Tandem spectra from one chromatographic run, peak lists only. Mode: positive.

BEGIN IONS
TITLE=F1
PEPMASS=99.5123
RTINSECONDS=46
77.9987 12
78.0143 12
87.0045 100
88.0025 25
88.0235 23
90.0063 11
90.9481 20
96.0093 94
97.0097 33
97.0296 11
END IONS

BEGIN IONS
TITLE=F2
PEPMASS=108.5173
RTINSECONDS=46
86.0090 23
87.0032 21
89.5107 18
97.5160 42
98.5120 100
98.5510 5
99.2033 13
99.5144 27
105.0363 18
108.5180 13
END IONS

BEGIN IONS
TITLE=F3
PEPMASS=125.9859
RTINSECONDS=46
84.9607 54
100.9932 66
102.9766 57
109.0612 46
109.0778 100
115.0388 100
121.9671 73
END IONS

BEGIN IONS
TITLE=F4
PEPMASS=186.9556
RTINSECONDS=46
105.9347 52
116.0816 65
118.0604 60
123.1180 49
128.9512 47
129.1048 59
131.9756 52
132.1003 45
136.9428 74
137.9846 45
139.0468 78
141.0936 62
142.0823 57
143.1173 45
144.0745 97
146.0117 32
146.0597 73
158.9801 33
163.9332 59
166.0654 66
167.0146 75
169.0477 44
170.0572 62
170.0883 100
171.1139 64
174.9472 77
181.9548 47
182.9725 50
END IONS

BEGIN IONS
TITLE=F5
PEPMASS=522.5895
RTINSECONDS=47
120.0820 100
125.0244 53
139.0444 52
147.1115 40
166.0884 46
212.0873 45
219.1275 53
227.9244 9
236.0323 38
261.1420 34
263.0827 29
264.0347 40
290.9455 29
297.0945 16
298.2366 46
333.3040 28
347.0118 29
356.1249 40
398.0223 5
433.9195 39
462.0559 42
462.0901 28
480.1596 26
496.4120 36
498.4825 37
499.9838 30
500.5173 38
END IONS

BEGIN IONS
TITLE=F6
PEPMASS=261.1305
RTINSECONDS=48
115.0880 5
130.0531 7
132.1002 11
133.1067 7
143.1080 7
144.1228 5
159.1006 5
162.0083 8
167.0790 5
167.1021 7
169.0194 6
182.0623 7
188.0711 8
193.0129 7
197.1340 6
198.1173 12
199.1086 5
200.0608 7
200.1056 9
201.1225 5
203.0861 7
211.1448 8
214.1073 5
233.0399 6
244.0939 10
245.0129 5
248.2220 5
261.1296 100
END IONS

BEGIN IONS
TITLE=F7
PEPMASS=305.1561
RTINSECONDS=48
96.8711 8
116.8863 9
118.0886 11
137.0570 9
139.0727 8
140.0661 14
146.0744 12
149.1100 11
157.1383 10
166.0860 24
175.0667 13
183.1153 8
184.0930 13
187.1453 13
191.0598 9
201.1192 9
209.9852 10
217.0727 8
217.1635 12
229.0936 8
244.1548 15
251.0677 9
251.1622 10
261.0556 15
288.0944 8
289.0872 6
303.1788 13
305.1565 100
END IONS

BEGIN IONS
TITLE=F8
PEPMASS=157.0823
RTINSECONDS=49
98.9917 8
110.0705 8
112.0838 7
114.9622 9
126.0462 13
129.0981 9
135.0490 9
139.1079 14
157.0823 100
END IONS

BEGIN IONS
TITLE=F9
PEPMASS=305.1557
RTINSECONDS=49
86.0934 17
107.0651 10
113.0604 14
121.0797 9
129.0598 17
132.0968 17
137.0568 11
147.0755 14
175.0710 14
189.1221 13
192.0971 13
201.1248 12
208.0883 10
217.0288 14
219.1248 15
224.9303 9
229.1083 10
229.1134 9
229.1249 16
240.1366 11
241.0153 12
243.1432 10
245.0533 10
255.8687 15
259.0488 11
287.2851 12
303.1940 10
305.1577 100
END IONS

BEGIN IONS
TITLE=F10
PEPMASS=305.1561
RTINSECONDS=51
101.0573 7
112.0733 7
134.0505 6
134.9681 6
137.0616 6
139.1079 8
157.1340 9
167.0867 7
171.1140 7
172.0645 6
175.0696 12
177.0096 5
186.0238 5
188.0193 6
188.9991 6
199.0656 8
215.0332 8
219.1424 5
234.1762 4
239.9579 6
243.0223 8
244.0554 6
265.0761 4
269.0328 5
279.0330 7
280.0267 5
289.1041 9
305.1583 100
END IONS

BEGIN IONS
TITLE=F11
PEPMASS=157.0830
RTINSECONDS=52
95.9809 8
110.0676 12
111.0868 15
112.0880 10
125.0045 13
127.0711 11
129.0123 14
133.0328 13
137.0243 9
139.0351 9
139.1127 12
141.1031 10
157.0832 100
END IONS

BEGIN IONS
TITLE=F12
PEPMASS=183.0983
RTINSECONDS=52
83.0461 19
97.9660 66
98.9667 17
99.0411 22
107.0836 28
109.1048 20
113.9639 23
125.0667 24
131.9744 19
136.0785 25
137.0639 15
137.0965 15
137.1523 21
139.9555 20
141.9577 58
142.9510 17
143.9533 22
143.9915 23
155.0990 22
156.1406 21
157.1482 25
159.0478 30
159.9722 95
161.9718 23
165.0848 8
177.9781 22
179.0146 18
183.1007 100
END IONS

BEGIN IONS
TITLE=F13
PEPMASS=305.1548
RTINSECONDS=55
91.0505 7
110.9669 8
117.0926 7
147.0730 9
151.0728 8
159.0302 8
174.0151 11
186.1268 8
215.8179 9
219.1364 7
221.0327 5
224.2122 10
240.1487 8
242.1057 9
245.0749 8
251.0517 8
251.1273 4
254.0054 7
258.0066 5
262.9861 9
263.0860 5
265.1277 6
270.1065 7
289.0025 6
290.1289 7
298.9959 6
303.1973 6
305.1564 100
END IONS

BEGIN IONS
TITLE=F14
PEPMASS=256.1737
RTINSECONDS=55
89.0582 58
109.0986 15
133.0885 23
136.9219 5
154.9653 17
155.0643 18
159.1380 14
166.0910 22
168.8513 14
176.1061 14
177.0438 11
177.1073 15
181.1299 17
187.0146 16
196.0515 16
197.0827 19
209.1332 13
214.9835 10
233.0822 17
238.0339 15
239.1500 100
239.1885 14
240.1540 14
240.1887 17
250.9384 14
END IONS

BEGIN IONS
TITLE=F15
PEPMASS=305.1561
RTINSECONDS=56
99.0827 9
102.0529 8
103.0978 9
127.0936 8
132.1082 15
155.1091 9
161.0624 13
172.0176 10
183.1072 7
199.0581 11
201.1218 8
203.0279 10
214.1044 11
215.1382 7
219.1307 8
219.1513 10
220.1294 9
222.0922 14
236.0448 11
241.0678 9
245.0648 16
260.0545 8
262.0394 8
265.0600 9
271.1761 10
275.9799 10
284.0195 8
305.1559 100
END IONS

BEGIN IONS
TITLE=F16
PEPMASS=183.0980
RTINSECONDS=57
95.0833 23
97.9683 58
99.0431 39
111.0444 26
113.9621 65
115.9786 29
119.0474 37
120.0463 24
123.0453 44
124.0506 23
125.0533 30
125.0934 28
125.9910 31
126.0513 23
129.0349 41
130.0462 39
137.0546 26
141.9581 48
141.9877 33
142.0042 25
159.9680 100
159.9893 32
160.0195 24
161.9971 26
165.0529 31
165.0858 27
166.9736 26
177.9829 28
END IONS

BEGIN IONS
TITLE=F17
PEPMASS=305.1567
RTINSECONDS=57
83.0877 12
93.0665 7
104.0141 11
109.0986 10
132.1011 9
140.1037 13
148.0752 10
155.0793 9
170.0599 12
172.9469 8
175.0741 12
189.0209 7
207.0715 7
217.0756 9
220.1337 9
226.1035 9
233.0520 11
244.9474 8
247.0457 9
261.0555 7
263.2242 10
268.1271 7
278.0343 8
279.0096 8
281.9594 10
288.1448 8
289.0972 7
305.1576 100
END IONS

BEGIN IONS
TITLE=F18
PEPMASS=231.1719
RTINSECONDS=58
86.0546 77
93.0684 61
98.0623 83
112.1090 84
129.1071 93
132.0990 81
144.0014 69
151.0826 100
156.9788 65
160.8454 44
176.2011 61
177.0757 25
177.8781 32
178.9588 85
184.1037 48
185.0301 44
189.0099 64
190.9691 37
197.0772 60
208.9724 73
215.1352 63
END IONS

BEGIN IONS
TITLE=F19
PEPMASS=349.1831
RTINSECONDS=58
85.1020 31
107.0877 16
147.0803 21
162.0477 27
169.0478 14
178.9694 29
188.0717 14
203.0124 17
205.0910 20
228.1857 14
234.1336 21
237.1087 14
239.0902 18
243.1245 16
255.0457 20
259.0903 15
267.9644 22
274.9206 16
275.9875 19
292.0656 19
306.0771 16
327.0337 15
329.0752 14
330.1687 21
331.0977 23
340.1437 21
347.2972 24
349.1851 100
END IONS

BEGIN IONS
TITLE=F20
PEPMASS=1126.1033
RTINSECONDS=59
138.0756 14
170.0571 14
188.0716 75
189.0713 23
203.1311 18
205.0933 100
206.0997 45
393.9674 17
423.3465 15
441.2881 13
466.8539 14
525.0076 23
553.9268 17
621.9735 24
637.6531 21
764.1146 16
845.8638 18
865.0095 16
869.0248 14
892.5046 14
907.9463 14
922.0067 46
923.0362 15
929.6077 20
931.9547 14
944.0032 14
983.5531 21
1000.1309 21
END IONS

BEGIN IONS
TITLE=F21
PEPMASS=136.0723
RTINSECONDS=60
89.0607 31
113.0539 24
126.0459 36
134.0528 48
136.0713 100
END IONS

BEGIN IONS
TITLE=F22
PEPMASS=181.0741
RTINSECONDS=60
95.0871 49
97.9643 48
105.0262 41
111.0423 52
120.0625 54
124.0528 54
125.9620 37
126.0267 41
129.9918 54
136.0724 42
138.0688 44
139.9679 56
140.0449 46
141.9538 100
141.9695 56
142.0611 42
145.0813 44
155.0693 38
156.1344 48
157.9716 37
158.9751 48
159.9709 97
160.0220 54
162.0097 51
162.0553 42
163.0158 38
165.0572 41
177.9959 51
END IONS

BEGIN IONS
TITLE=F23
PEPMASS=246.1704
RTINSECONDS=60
86.0675 93
88.0446 78
109.0384 83
114.0987 100
116.0046 55
123.0563 78
146.0430 70
149.8853 75
154.0783 91
155.0768 54
157.0984 17
159.0804 21
168.1005 53
169.0813 54
184.0794 51
187.1075 72
188.0818 46
191.9235 74
198.9654 91
201.1191 84
205.0198 72
207.0628 72
211.1071 51
213.0496 32
228.0715 22
230.0934 54
230.2110 75
END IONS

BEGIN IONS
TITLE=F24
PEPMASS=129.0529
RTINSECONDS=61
84.0490 36
86.0970 31
101.0580 54
105.0384 56
111.0469 29
113.0561 37
114.0443 100
127.0105 57
END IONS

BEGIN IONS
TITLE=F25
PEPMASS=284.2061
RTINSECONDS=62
89.0595 100
111.0801 44
133.0856 39
137.0477 40
143.1104 34
163.0819 43
167.0970 35
177.1136 42
181.1595 26
183.0965 38
195.1204 40
198.1141 27
203.0210 26
204.1470 36
213.1862 36
217.1021 32
223.0898 36
225.1111 35
239.1454 67
240.1366 35
240.1643 44
255.0236 38
260.1346 35
261.0749 26
266.1624 32
279.0364 36
280.2897 55
282.1699 25
END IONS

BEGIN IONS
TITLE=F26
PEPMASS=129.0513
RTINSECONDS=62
84.0564 11
101.0593 28
111.0431 100
114.0433 45
118.0433 47
127.0095 14
127.0555 50
END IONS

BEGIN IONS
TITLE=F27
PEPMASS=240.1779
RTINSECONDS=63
89.0574 70
106.0473 50
131.0706 44
133.0168 67
133.0832 100
134.0896 93
136.0209 47
153.0191 40
161.0219 63
163.0708 20
173.0044 43
177.0571 41
177.1091 40
177.1444 32
179.0598 37
181.0818 47
183.0103 58
183.2040 33
184.0768 25
190.9663 5
195.1178 86
198.0384 25
201.1811 31
217.0609 25
229.1145 40
END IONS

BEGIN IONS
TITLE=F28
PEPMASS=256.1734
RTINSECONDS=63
83.0877 26
88.0129 22
89.0585 36
105.0731 28
133.0841 83
146.9357 25
151.0973 23
153.1298 25
169.0891 25
175.1212 30
177.1100 29
184.0741 29
192.0695 20
193.1123 30
195.1019 25
216.0517 26
217.0053 21
219.1306 24
219.2189 21
221.1480 20
236.8027 24
237.1546 25
239.1494 100
239.1917 38
240.1431 23
241.7502 21
249.0840 22
256.1740 23
END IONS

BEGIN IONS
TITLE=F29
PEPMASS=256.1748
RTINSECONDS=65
90.0612 20
125.0311 26
133.0805 59
134.9980 18
135.0881 20
140.0119 22
142.9961 24
151.1021 27
162.0476 18
167.0814 30
169.0141 26
170.0131 19
185.0759 18
195.1146 22
196.1796 22
203.0293 19
205.0340 16
207.0199 26
211.0695 19
215.0418 19
219.2453 21
238.0738 20
239.0819 19
239.1501 100
239.1923 31
240.1517 87
241.1558 24
241.8800 22
END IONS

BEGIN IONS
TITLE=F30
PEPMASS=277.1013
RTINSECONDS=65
107.0691 62
130.0484 30
136.0742 38
161.0168 34
163.0335 62
183.0990 26
189.0454 37
189.1247 46
191.0542 34
195.0591 39
198.1166 49
207.0532 38
207.1114 34
216.0750 41
219.0363 43
219.0628 34
221.0592 45
231.0523 46
233.0645 48
237.0598 33
238.8996 53
243.1585 44
248.0214 47
251.0804 38
252.9546 38
258.0449 49
262.1292 27
277.1027 100
END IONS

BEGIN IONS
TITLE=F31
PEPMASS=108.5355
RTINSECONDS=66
87.0088 100
90.9501 47
END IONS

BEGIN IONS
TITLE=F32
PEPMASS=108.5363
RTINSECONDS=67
98.4288 27
98.5108 100
101.9244 37
106.6090 19
106.7814 21
END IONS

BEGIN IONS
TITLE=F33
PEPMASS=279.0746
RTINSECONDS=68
91.0525 41
97.1079 41
100.9913 39
106.9808 53
115.0837 44
118.9998 55
136.0722 46
140.1202 50
142.9748 46
145.0144 41
151.0509 53
173.0489 61
188.0274 59
193.9558 46
199.0103 63
205.1024 54
207.0537 45
210.0658 48
219.0558 50
221.0328 53
233.0753 100
237.0634 41
252.1208 58
261.1808 50
264.1222 47
273.0353 45
274.1006 40
279.0725 49
END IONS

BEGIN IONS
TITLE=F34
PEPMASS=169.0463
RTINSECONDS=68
93.0339 73
109.0619 76
124.0108 87
125.0734 37
126.0468 100
128.8791 22
135.0512 78
138.0337 87
139.0797 63
139.9814 31
146.9549 67
147.0706 64
147.9833 62
149.9534 56
150.1019 83
151.0948 38
151.1168 77
153.0830 54
154.0536 79
END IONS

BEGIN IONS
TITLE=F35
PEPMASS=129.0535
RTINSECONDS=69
84.0417 43
88.9497 34
97.0061 17
105.0405 41
110.0058 42
111.0362 43
111.0759 51
112.0732 26
113.9795 54
114.0474 54
126.0580 53
129.0506 100
END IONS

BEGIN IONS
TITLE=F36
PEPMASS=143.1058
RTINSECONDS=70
84.9554 18
85.0646 14
97.1030 15
107.0884 19
125.0979 17
125.9810 13
131.9620 11
143.1080 100
END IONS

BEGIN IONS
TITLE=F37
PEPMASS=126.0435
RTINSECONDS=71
81.0725 31
84.9581 25
93.1279 22
104.0263 28
107.0815 18
109.0281 13
110.9717 17
113.0434 36
115.0239 20
115.0453 9
118.9932 8
126.0428 100
END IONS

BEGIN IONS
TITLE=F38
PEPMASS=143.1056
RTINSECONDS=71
82.0744 20
84.9590 22
97.0962 30
102.0128 24
102.0529 16
104.0811 9
106.0392 33
114.0475 26
115.0688 27
122.0200 18
125.0950 30
125.9868 25
126.1005 30
127.0734 16
131.0047 27
139.0095 34
143.1084 100
END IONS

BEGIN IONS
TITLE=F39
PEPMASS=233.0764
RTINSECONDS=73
86.0953 19
86.8736 23
118.9999 16
144.0919 11
152.0789 17
153.0881 19
162.9728 18
163.0845 17
170.0808 13
173.0814 16
180.0109 18
183.0186 16
188.9965 13
190.9885 16
203.0664 18
214.0695 19
215.0042 17
217.1490 17
223.0621 14
227.0822 17
233.0774 100
END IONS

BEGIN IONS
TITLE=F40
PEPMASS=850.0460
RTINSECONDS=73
287.9933 22
299.1338 23
299.9251 43
317.0174 23
347.1086 24
352.9999 24
371.2892 23
378.2276 28
389.6988 27
419.7964 24
427.4598 27
429.9417 23
470.9529 24
489.4175 25
498.0351 29
563.9761 30
615.0042 29
627.9283 25
633.0446 24
669.6042 28
693.1198 33
694.0045 23
744.0499 24
807.8497 23
808.0215 100
809.0181 32
846.9644 23
850.0412 37
END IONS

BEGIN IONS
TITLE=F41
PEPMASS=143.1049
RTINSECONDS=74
83.0262 16
83.0850 19
84.9597 36
107.0839 25
107.1001 24
125.0932 21
125.9844 22
133.0512 30
143.1080 100
END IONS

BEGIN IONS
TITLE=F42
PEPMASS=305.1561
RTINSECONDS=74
97.0883 5
99.1183 14
102.0549 12
115.0837 10
116.0694 9
138.9930 9
172.0384 13
189.0811 8
190.0801 10
201.1107 8
205.0910 7
205.1166 9
209.1046 10
213.0323 9
219.1336 7
235.0836 7
245.0684 10
251.1092 11
257.0816 9
259.1031 4
259.9774 8
260.0511 8
268.9676 13
286.1642 10
288.1516 8
303.1351 8
303.1835 10
305.1550 100
END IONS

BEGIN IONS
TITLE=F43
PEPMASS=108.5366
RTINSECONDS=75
86.0030 33
98.0111 42
98.5103 100
102.6200 4
END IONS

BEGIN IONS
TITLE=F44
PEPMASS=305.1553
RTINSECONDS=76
116.0709 34
132.1012 12
137.0615 16
145.0932 11
167.0788 15
172.0565 10
173.0488 14
175.0340 10
175.0656 16
201.1246 16
203.0179 23
219.0687 12
232.9942 10
241.0367 19
244.0458 13
244.8726 12
245.8535 15
251.0989 10
259.1221 11
281.7256 11
289.1038 10
298.9924 12
302.9065 9
302.9861 17
303.1245 13
303.1522 12
303.2076 12
305.1547 100
END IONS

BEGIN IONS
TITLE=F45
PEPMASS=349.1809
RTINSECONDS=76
103.0593 13
123.8315 25
133.0075 16
151.0947 15
157.0858 24
183.0909 10
188.0703 14
189.0782 12
221.0444 21
231.0562 18
233.0670 19
235.0529 24
235.7484 18
240.9749 23
247.9901 21
267.9805 19
287.1905 18
290.0577 25
296.9507 23
303.9696 12
304.8436 15
326.0205 24
328.1669 14
329.0786 22
330.0096 22
331.0469 27
331.1228 19
349.1839 100
END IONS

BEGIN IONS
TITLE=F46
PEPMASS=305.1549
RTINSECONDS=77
86.0953 9
100.0805 10
110.0643 6
113.0689 8
115.0816 8
116.0775 4
117.0885 7
131.0662 7
133.0169 7
152.0446 7
157.0836 5
174.0940 5
177.0705 5
180.9750 5
185.1114 7
189.0839 8
199.0554 10
205.0328 7
227.0732 7
245.0939 9
245.8757 6
259.0553 4
283.0489 5
285.2840 6
287.1775 6
288.1957 4
303.1764 9
305.1559 100
END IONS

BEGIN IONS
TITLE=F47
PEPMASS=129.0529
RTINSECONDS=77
83.0516 68
101.0572 100
110.0080 47
111.0569 46
114.0412 56
116.0004 16
127.0555 67
129.0529 55
END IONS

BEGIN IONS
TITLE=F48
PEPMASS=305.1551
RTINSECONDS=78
86.0991 13
101.0555 9
114.0583 8
116.0691 13
124.0686 8
142.9513 7
146.0794 14
173.0519 7
182.1270 8
190.1408 11
193.0851 12
197.0805 11
199.0612 8
211.0008 10
237.0204 12
239.9553 6
242.1404 13
247.0713 13
250.7784 8
271.0063 12
271.1045 8
275.9737 8
281.9600 7
286.1714 7
287.1374 6
303.1046 7
303.1826 13
305.1576 100
END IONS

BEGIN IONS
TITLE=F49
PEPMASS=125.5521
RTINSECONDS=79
90.0218 83
97.0396 67
100.0349 93
102.0330 85
105.0387 72
105.0753 33
107.0941 60
110.0373 80
113.9607 64
124.0376 100
END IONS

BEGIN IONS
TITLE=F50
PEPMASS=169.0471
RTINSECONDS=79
99.0432 21
105.9778 26
109.0635 22
110.0164 23
111.0446 19
116.9638 18
122.0618 16
123.0785 16
125.0625 27
127.9669 17
128.1176 17
135.0745 17
146.0336 13
146.9998 16
150.0145 21
154.0563 30
160.8002 3
162.0049 17
169.0442 100
END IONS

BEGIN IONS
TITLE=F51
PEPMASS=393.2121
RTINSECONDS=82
113.0899 23
146.0167 34
149.0372 35
173.0463 37
183.0937 24
188.0724 27
189.0729 27
195.1148 30
203.0209 24
205.0996 27
215.0448 30
223.0946 32
233.0824 43
249.0589 26
251.1117 34
259.0487 34
261.0652 29
268.0490 36
273.1141 34
277.8488 25
307.0727 27
322.2272 29
347.2417 29
354.0051 28
370.1942 31
377.8330 27
390.4641 24
393.2152 100
END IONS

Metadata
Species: Homo sapiens
MS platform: maXis
Method: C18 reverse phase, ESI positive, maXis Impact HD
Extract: ethanol-water (1:1)
Clinical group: healthy
Material: skin swab, thumb
Study: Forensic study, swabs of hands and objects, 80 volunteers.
